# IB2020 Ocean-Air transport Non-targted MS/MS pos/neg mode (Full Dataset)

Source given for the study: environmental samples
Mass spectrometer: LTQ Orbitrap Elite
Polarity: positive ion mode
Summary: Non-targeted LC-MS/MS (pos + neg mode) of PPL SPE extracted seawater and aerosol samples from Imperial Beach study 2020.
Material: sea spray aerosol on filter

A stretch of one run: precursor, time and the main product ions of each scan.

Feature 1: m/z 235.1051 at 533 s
Product m/z;norm. int.
111.053;198
151.039;488
152.042;24
235.105;999

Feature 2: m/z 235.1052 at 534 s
Product m/z;norm. int.
111.053;177
151.039;460
152.042;12
235.105;999

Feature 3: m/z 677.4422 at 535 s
Product m/z;norm. int.
677.442;999

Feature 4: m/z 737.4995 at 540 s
Product m/z;norm. int.
737.499;999
737.613;31
737.662;27

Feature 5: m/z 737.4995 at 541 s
Product m/z;norm. int.
737.499;999

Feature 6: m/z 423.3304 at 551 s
Product m/z;norm. int.
89.059;139
109.101;116
423.336;999

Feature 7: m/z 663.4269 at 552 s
Product m/z;norm. int.
663.427;999

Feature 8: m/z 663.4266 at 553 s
Product m/z;norm. int.
663.426;999

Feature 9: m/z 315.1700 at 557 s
Product m/z;norm. int.
114.961;47
115.967;21
116.974;15
153.102;43
154.108;508
155.112;37
170.085;919
171.089;73
181.086;26
186.165;42
283.114;17
315.170;999

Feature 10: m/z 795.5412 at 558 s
Product m/z;norm. int.
795.541;999
795.669;28
795.723;28

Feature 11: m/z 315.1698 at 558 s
Product m/z;norm. int.
114.961;28
115.967;11
116.973;9
153.102;32
154.108;347
155.112;10
169.079;7
170.085;661
171.089;24
181.086;19
186.164;33
216.157;7
283.114;14
315.170;999

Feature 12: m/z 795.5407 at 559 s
Product m/z;norm. int.
795.541;999

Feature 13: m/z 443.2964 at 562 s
Product m/z;norm. int.
142.938;8
317.135;8
443.293;999

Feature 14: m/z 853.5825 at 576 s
Product m/z;norm. int.
853.582;999

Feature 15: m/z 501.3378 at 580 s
Product m/z;norm. int.
422.228;5
501.338;999

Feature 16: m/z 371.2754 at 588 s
Product m/z;norm. int.
371.162;150
371.275;999

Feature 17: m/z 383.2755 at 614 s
Product m/z;norm. int.
383.275;999

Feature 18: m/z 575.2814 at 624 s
Product m/z;norm. int.
455.333;35
456.337;7
495.325;9
575.282;999

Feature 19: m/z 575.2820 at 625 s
Product m/z;norm. int.
455.332;37
456.335;8
495.326;10
575.282;999

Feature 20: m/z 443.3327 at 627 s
Product m/z;norm. int.
442.321;138
443.333;999

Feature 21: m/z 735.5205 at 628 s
Product m/z;norm. int.
735.520;999

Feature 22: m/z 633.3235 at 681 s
Product m/z;norm. int.
513.375;37
514.379;13
633.324;999

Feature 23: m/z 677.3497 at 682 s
Product m/z;norm. int.
195.098;6
211.093;6
421.219;10
489.355;10
505.345;10
557.401;43
558.403;15
597.388;5
677.350;999

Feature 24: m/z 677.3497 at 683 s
Product m/z;norm. int.
557.400;36
558.400;10
677.350;999

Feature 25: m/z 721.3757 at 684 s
Product m/z;norm. int.
211.093;19
227.127;12
249.110;6
323.254;6
397.270;16
437.213;31
438.217;6
511.397;6
533.379;45
534.384;15
601.427;21
721.376;999

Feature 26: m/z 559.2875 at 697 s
Product m/z;norm. int.
439.338;26
440.341;9
479.330;8
559.286;999

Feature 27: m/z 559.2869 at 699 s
Product m/z;norm. int.
439.337;29
479.328;9
559.287;999

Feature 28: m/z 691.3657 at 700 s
Product m/z;norm. int.
571.417;29
572.424;9
691.365;999

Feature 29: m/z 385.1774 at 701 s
Product m/z;norm. int.
384.315;57
385.177;999
385.289;127

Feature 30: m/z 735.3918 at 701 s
Product m/z;norm. int.
615.442;25
616.444;11
735.390;999
